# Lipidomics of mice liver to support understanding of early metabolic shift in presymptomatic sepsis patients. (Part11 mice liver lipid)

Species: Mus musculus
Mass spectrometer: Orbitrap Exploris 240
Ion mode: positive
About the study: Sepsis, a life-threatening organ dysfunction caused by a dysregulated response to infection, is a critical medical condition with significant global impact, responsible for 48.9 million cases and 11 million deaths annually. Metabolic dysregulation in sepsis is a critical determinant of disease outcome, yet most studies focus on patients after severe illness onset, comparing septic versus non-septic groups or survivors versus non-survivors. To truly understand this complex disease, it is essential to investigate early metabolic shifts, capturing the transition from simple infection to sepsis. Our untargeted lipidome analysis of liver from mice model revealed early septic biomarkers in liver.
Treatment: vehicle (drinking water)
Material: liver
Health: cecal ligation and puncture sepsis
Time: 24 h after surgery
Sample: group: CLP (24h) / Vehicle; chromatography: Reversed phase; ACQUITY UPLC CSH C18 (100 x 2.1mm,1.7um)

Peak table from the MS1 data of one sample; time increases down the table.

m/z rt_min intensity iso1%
431.384 2.22 6.5e5 30
228.196 2.22 3.2e5 -
459.416 2.22 3.0e5 35
445.400 2.22 1.9e5 -
476.217 2.23 4.6e5 50
448.185 2.23 2.0e5 48
617.399 2.24 5.6e5 48
568.156 2.24 2.5e5 50
484.417 2.24 2.1e5 26
690.140 2.26 2.3e5 69
540.124 2.27 4.5e5 42
523.097 2.27 3.4e5 45
350.893 2.27 1.9e5 -
379.282 2.28 3.0e5 26
441.253 2.29 2.6e5 -
538.387 2.30 3.7e5 30
519.139 2.34 3.7e5 48
424.415 2.34 3.1e5 35
480.157 2.34 2.3e5 40
463.131 2.36 2.4e5 -
587.388 2.37 1.3e6 39
337.167 2.37 6.4e5 22
689.404 2.37 4.6e5 35
403.155 2.37 2.3e5 23
353.266 2.37 2.0e5 -
560.368 2.37 1.9e5 -
523.156 2.37 1.6e5 -
683.388 2.38 1.7e6 41
449.152 2.38 1.6e6 22
387.182 2.38 1.3e6 22
214.918 2.38 8.7e5 -
319.194 2.38 8.3e5 22
371.240 2.38 8.0e5 18
466.426 2.38 5.8e5 34
751.375 2.38 5.7e5 49
455.169 2.38 5.7e5 21
667.410 2.38 5.5e5 58
232.928 2.38 5.1e5 -
405.155 2.38 4.7e5 19
517.140 2.38 4.6e5 22
701.360 2.38 4.1e5 47
451.185 2.38 3.9e5 37
943.715 2.38 3.7e5 63
917.622 2.38 3.6e5 48
467.163 2.38 3.6e5 -
255.944 2.38 3.5e5 -
236.168 2.38 3.5e5 12
467.126 2.38 3.3e5 28
645.503 2.38 3.1e5 35
927.660 2.38 3.0e5 54
985.611 2.38 2.8e5 56
341.185 2.38 2.8e5 -
599.435 2.38 2.8e5 43
755.397 2.38 2.7e5 42
379.282 2.38 2.4e5 -
325.211 2.38 2.4e5 -
693.426 2.38 2.4e5 50
210.110 2.38 2.4e5 -
331.248 2.38 2.3e5 20
621.417 2.38 2.2e5 40
546.353 2.38 2.1e5 -
493.233 2.38 2.0e5 -
813.345 2.38 1.9e5 49
337.205 2.38 1.9e5 -
467.205 2.38 1.9e5 -
663.514 2.38 1.9e5 48
984.610 2.38 1.8e5 -
653.434 2.38 1.8e5 -
764.426 2.38 1.7e5 -
433.175 2.38 1.7e5 -
394.217 2.39 3.0e5 27
969.731 2.39 2.0e5 71
643.414 2.40 1.4e6 45
690.141 2.40 4.0e5 64
429.089 2.41 1.1e6 40
447.099 2.41 4.9e5 39
537.149 2.41 2.8e5 51
582.208 2.42 4.4e5 53
431.384 2.42 3.7e5 27
228.196 2.42 3.0e5 -
297.082 2.42 2.1e5 19
459.416 2.42 2.0e5 32
484.436 2.46 2.8e5 38
601.404 2.48 2.2e5 40
447.100 2.58 5.9e5 39
469.081 2.58 5.8e5 40
547.403 2.58 4.1e5 32
429.089 2.58 3.7e5 37
464.126 2.58 2.9e5 47
519.371 2.58 2.2e5 28
474.313 2.58 2.2e5 35
485.055 2.58 2.0e5 34
627.419 2.64 1.8e6 45
410.399 2.64 5.6e5 30
293.248 2.64 3.2e5 18
328.321 2.67 2.7e5 24
530.376 2.72 1.9e5 35
415.342 2.80 1.9e5 23
455.334 2.80 1.6e5 28
343.263 2.81 8.8e5 25
360.290 2.82 4.4e5 25
642.210 2.91 1.9e6 60
299.062 2.91 9.0e5 -
429.088 2.91 8.4e5 -
227.448 2.91 8.3e5 -
297.083 2.91 8.0e5 -
684.257 2.92 2.1e6 56
225.043 2.92 1.7e6 -
241.074 2.92 1.5e6 -
597.155 2.92 1.2e6 -
335.258 2.92 7.1e5 -
655.205 2.93 1.5e6 -
227.451 2.93 7.9e5 -
282.905 2.93 6.4e5 -
556.441 2.97 1.9e5 -
765.160 2.97 1.8e5 -
312.362 2.98 5.1e5 -
806.554 2.99 1.7e5 -
747.592 3.00 2.0e6 50
443.268 3.00 1.0e6 28
763.566 3.00 7.9e5 56
371.240 3.00 7.2e5 18
746.596 3.00 4.3e5 -
426.358 3.00 2.6e5 -
560.386 3.00 1.7e5 -
515.329 3.02 7.3e5 34
588.418 3.02 4.7e5 41
255.944 3.02 4.7e5 -
790.558 3.02 3.9e5 48
466.179 3.02 3.7e5 -
511.255 3.02 3.0e5 -
450.201 3.02 2.5e5 -
336.221 3.02 2.0e5 -
484.152 3.02 1.9e5 -
645.429 3.02 1.8e5 38
214.918 3.03 1.3e6 -
232.928 3.03 7.9e5 -
425.152 3.03 5.7e5 24
493.140 3.03 4.8e5 22
614.142 3.03 4.5e5 58
635.387 3.03 4.3e5 27
443.163 3.03 4.1e5 18
469.233 3.03 4.0e5 28
331.248 3.03 3.3e5 -
597.504 3.03 3.2e5 41
236.168 3.03 3.1e5 -
395.220 3.03 2.4e5 19
707.397 3.03 1.8e5 -
497.161 3.03 1.7e5 -
288.922 3.04 2.5e5 -
363.182 3.04 1.9e5 -
220.935 3.04 1.9e5 -
319.263 3.09 6.5e5 20
274.274 3.10 1.9e5 18
613.444 3.12 4.0e5 48
304.300 3.12 2.2e5 -
579.243 3.12 1.9e5 -
511.256 3.13 1.3e6 24
371.240 3.13 9.2e5 20
591.462 3.13 5.3e5 50
429.279 3.13 3.0e5 20
838.560 3.13 1.9e5 60
284.295 3.13 1.9e5 -
502.410 3.13 1.8e5 -
495.230 3.13 1.7e5 -
370.368 3.13 1.6e5 -
788.542 3.13 1.6e5 51
769.574 3.14 2.1e6 47
741.640 3.14 1.8e6 -
341.305 3.14 1.4e6 22
741.582 3.14 1.2e6 35
791.547 3.14 1.1e6 43
557.443 3.14 9.9e5 -
853.539 3.14 7.8e5 52
397.272 3.14 7.8e5 28
427.290 3.14 5.2e5 38
785.597 3.14 4.8e5 53
818.566 3.14 4.2e5 43
785.548 3.14 3.8e5 52
736.597 3.14 3.7e5 -
331.248 3.14 3.3e5 -
389.397 3.14 3.2e5 27
770.535 3.14 2.9e5 56
482.405 3.14 2.8e5 -
848.517 3.14 2.5e5 74
718.502 3.14 2.4e5 48
654.332 3.14 2.3e5 50
629.440 3.14 2.1e5 52
805.567 3.14 2.1e5 -
825.535 3.14 2.0e5 -
1045.818 3.14 2.0e5 64
1127.883 3.14 2.0e5 61
694.484 3.14 1.8e5 -
695.488 3.14 1.7e5 -
359.316 3.15 1.9e6 30
762.569 3.15 6.6e5 -
1037.827 3.15 6.2e5 67
665.529 3.15 5.2e5 41
679.519 3.15 4.7e5 46
768.577 3.15 4.7e5 -
